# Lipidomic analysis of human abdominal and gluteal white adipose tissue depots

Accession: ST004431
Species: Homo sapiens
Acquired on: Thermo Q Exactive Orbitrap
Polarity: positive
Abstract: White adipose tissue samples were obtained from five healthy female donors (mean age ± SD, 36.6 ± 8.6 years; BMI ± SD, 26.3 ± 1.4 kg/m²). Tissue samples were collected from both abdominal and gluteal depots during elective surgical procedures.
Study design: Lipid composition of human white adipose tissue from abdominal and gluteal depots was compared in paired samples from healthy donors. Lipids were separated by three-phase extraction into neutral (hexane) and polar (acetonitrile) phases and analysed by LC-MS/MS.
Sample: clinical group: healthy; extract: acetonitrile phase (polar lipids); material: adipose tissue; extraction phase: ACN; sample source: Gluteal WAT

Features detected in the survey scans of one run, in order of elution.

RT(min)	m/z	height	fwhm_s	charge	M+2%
32.08	505.864	2.6e5	1007	-	-
32.08	348.991	2.1e5	576	-	-
32.08	641.839	2.0e5	287	-	-
32.08	659.289	1.9e5	337	-	-
32.08	478.179	8.7e4	732	-	-
32.08	687.203	7.8e4	446	-	-
32.08	808.753	7.6e4	266	-	-
32.08	654.569	7.4e4	849	-	-
32.08	627.238	6.2e4	21	-	-
32.08	326.342	6.2e4	50	-	-
32.08	325.200	6.1e4	56	-	-
32.08	849.774	6.0e4	48	-	-
32.08	409.373	5.8e4	27	-	-
32.13	291.254	1.9e5	910	-	-
32.13	865.770	1.3e5	748	-	-
32.13	571.462	1.1e5	1158	-	-
32.13	478.928	9.3e4	353	-	-
32.13	293.174	9.2e4	491	-	-
32.13	497.426	9.1e4	1128	-	-
32.13	956.755	8.2e4	181	-	-
32.13	862.752	6.4e4	45	-	-
32.13	835.772	6.1e4	109	-	-
32.17	750.795	2.5e5	255	-	-
32.17	573.851	2.4e5	332	-	-
32.17	284.911	2.0e5	507	3	-
32.17	281.174	1.3e5	964	-	-
32.17	867.785	1.0e5	603	-	-
32.17	381.226	1.0e5	363	-	-
32.17	624.932	9.7e4	228	-	-
32.17	981.776	7.6e4	85	-	-
32.17	409.258	6.0e4	32	-	-
32.17	261.149	5.8e4	37	-	-
32.17	803.545	5.7e4	19	-	-
32.17	504.321	5.6e4	19	-	-
32.17	663.857	5.3e4	19	-	-
32.21	490.871	4.3e5	273	-	-
32.21	913.788	9.7e4	199	-	-
32.21	426.219	8.0e4	694	-	-
32.21	614.903	6.6e4	207	-	-
32.21	329.361	5.8e4	27	-	-
32.21	475.416	5.5e4	32	-	-
32.21	760.906	5.3e4	19	-	-
32.21	325.272	5.1e4	45	-	-
32.26	684.805	2.1e5	276	-	-
32.26	284.994	1.5e5	395	-	-
32.26	353.902	6.7e4	32	-	-
32.30	308.280	1.1e5	878	-	-
32.30	450.897	8.6e4	260	-	-
32.30	306.243	6.7e4	16	-	-
32.30	905.759	6.0e4	21	-	-
32.30	371.885	5.9e4	40	-	-
32.35	480.842	2.7e5	425	-	-
32.35	488.957	1.6e5	252	-	-
32.35	439.873	1.1e5	948	-	-
32.35	513.420	1.1e5	959	-	-
32.35	575.849	8.7e4	568	-	-
32.35	810.752	7.9e4	398	-	-
32.35	601.473	5.7e4	35	-	-
32.39	614.820	3.4e5	313	-	-
32.39	350.988	2.1e5	590	-	-
32.39	625.851	1.0e5	229	-	-
32.39	430.266	6.0e4	21	-	-
32.43	558.858	3.5e5	255	-	-
32.43	437.876	3.4e5	1085	-	-
32.43	313.366	1.6e5	1004	-	-
32.43	644.496	1.2e5	790	-	-
32.43	371.327	8.6e4	1136	-	-
32.43	263.165	5.9e4	16	-	-
32.43	654.859	5.9e4	48	-	-
32.48	818.783	1.9e5	231	-	-
32.48	954.757	1.1e5	221	-	-
32.52	422.883	5.8e5	281	-	-
32.52	626.846	3.2e5	236	-	-
32.52	311.930	1.9e5	1134	-	-
32.52	777.814	1.7e5	252	-	-
32.52	845.801	1.2e5	223	-	-
32.52	893.801	8.5e4	932	-	-
32.52	626.538	5.9e4	51	-	-
32.57	583.880	5.7e5	82	-	-
32.57	651.868	5.1e5	37	-	-
32.57	259.133	5.1e5	106	-	-
32.57	896.798	4.8e5	50	1	37
32.57	379.917	4.4e5	255	-	-
32.57	365.106	4.4e5	13	-	-
32.57	964.786	4.0e5	21	-	-
32.57	787.842	3.6e5	16	-	-
32.57	332.332	3.5e5	353	1	-
32.57	294.241	1.7e5	66	-	-
32.57	342.374	1.4e5	491	-	-
32.57	966.785	1.3e5	34	-	-
32.57	311.257	1.2e5	729	-	-
32.57	1034.771	1.1e5	13	-	-
32.57	489.877	1.1e5	202	-	-
32.57	303.158	1.1e5	189	-	-
32.57	289.178	1.0e5	377	-	-
32.57	493.123	7.6e4	19	-	-
32.57	291.195	7.4e4	667	-	-
32.57	319.225	6.6e4	207	-	-
32.61	1076.796	5.2e5	8	-	-
32.61	528.913	4.6e5	13	-	-
32.61	474.941	4.3e5	16	-	-
32.61	299.111	4.3e5	334	1	-
32.61	737.360	4.1e5	11	-	-
32.61	719.856	4.1e5	16	-	-
32.61	799.832	3.8e5	11	-	-
32.61	833.826	3.7e5	11	-	-
32.61	805.348	3.7e5	8	-	-
32.61	771.353	3.7e5	8	-	-
32.61	1144.785	3.7e5	8	-	-
32.61	365.278	3.7e5	13	-	-
32.61	839.341	3.7e5	8	-	-
32.61	343.296	3.6e5	324	-	-
32.61	765.838	3.3e5	11	-	-
32.61	901.813	3.3e5	8	-	-
32.61	855.830	3.2e5	13	-	-
32.61	542.929	3.2e5	13	-	-
32.61	1032.774	3.1e5	16	-	-
32.61	610.916	3.0e5	16	-	-
32.61	697.851	3.0e5	13	-	-
32.61	867.820	3.0e5	11	-	-
32.61	941.323	3.0e5	11	-	-
32.61	417.346	2.8e5	175	-	-
32.61	384.208	2.7e5	21	-	-
32.61	923.817	2.7e5	13	-	-
32.61	392.938	2.6e5	16	-	-
32.61	991.804	2.4e5	11	-	-
32.61	406.953	2.3e5	16	-	-
32.61	731.844	2.3e5	11	-	-
32.61	304.155	2.3e5	194	-	-
32.61	1100.760	2.3e5	13	-	-
32.61	847.333	2.2e5	11	-	-
32.61	340.358	2.1e5	432	-	-
32.61	678.903	2.0e5	16	-	-
32.61	746.890	2.0e5	13	-	-
32.61	651.336	1.8e5	133	-	-
32.61	479.263	1.8e5	191	-	-
32.61	1168.748	1.7e5	13	-	-
32.61	1059.792	1.6e5	16	-	-
32.61	745.351	1.4e5	11	-	-
32.61	814.878	1.4e5	19	-	-
32.61	663.857	1.3e5	11	-	-
32.61	271.189	1.3e5	43	-	-
32.61	1127.779	1.2e5	13	-	-
32.61	623.305	1.1e5	27	-	-
32.61	315.179	1.1e5	48	-	-
32.61	267.158	9.9e4	329	-	-
32.61	416.355	9.8e4	557	-	-
32.61	652.413	7.8e4	13	-	-
32.66	460.925	5.8e5	13	-	-
32.66	718.839	5.4e5	11	-	-
32.66	786.826	4.4e5	11	-	-
32.66	873.335	4.0e5	8	-	-
32.66	664.888	3.7e5	13	-	-
32.66	596.901	3.6e5	13	-	-
32.66	854.814	3.6e5	13	-	-
32.66	351.100	3.5e5	93	1	-
32.66	880.822	3.2e5	11	-	-
32.66	732.875	3.0e5	13	-	-
32.66	255.979	2.6e5	8	-	-
32.66	948.809	2.6e5	8	-	-
32.66	800.863	2.6e5	13	-	-
32.66	922.801	2.5e5	11	-	-
32.66	259.152	2.4e5	24	-	-
32.66	310.913	2.3e5	8	-	-
32.66	990.789	2.3e5	8	-	-
32.66	812.833	2.3e5	11	2	-
32.66	868.852	2.0e5	11	-	-
32.66	257.137	1.9e5	24	-	-
32.66	841.816	1.8e5	11	-	-
32.66	1058.775	1.7e5	8	-	-
32.66	457.278	1.5e5	16	-	-
32.66	317.116	1.5e5	27	-	-
32.66	261.111	1.4e5	189	-	-
32.66	882.865	1.0e5	11	-	-
32.66	1126.763	1.0e5	11	-	-
32.66	472.903	1.0e5	19	-	-
32.66	608.879	9.7e4	11	-	-
32.66	331.210	7.8e4	19	-	-
32.70	708.822	5.6e5	16	-	-
32.70	272.945	5.2e5	30	-	-
32.70	776.809	4.9e5	13	-	-
32.70	844.796	4.4e5	13	-	-
32.70	408.920	3.9e5	24	-	-
32.70	912.784	3.4e5	11	-	-
32.70	980.772	2.7e5	11	-	-
32.70	340.933	2.5e5	27	-	-
32.70	476.908	2.4e5	24	1	-
32.70	399.179	2.2e5	19	-	-
32.70	1048.758	2.1e5	13	-	-
32.70	875.811	1.9e5	11	-	-
32.70	807.823	1.7e5	11	-	-
32.70	739.836	1.7e5	11	-	-
32.70	1116.746	1.6e5	11	-	-
32.70	909.803	1.5e5	11	-	-
32.70	943.799	1.4e5	11	-	-
32.70	255.220	1.2e5	11	-	-
32.70	261.131	1.1e5	13	-	-
32.70	384.858	1.1e5	22	-	-
32.70	346.010	1.1e5	8	-	-
32.70	1184.734	1.0e5	11	-	-
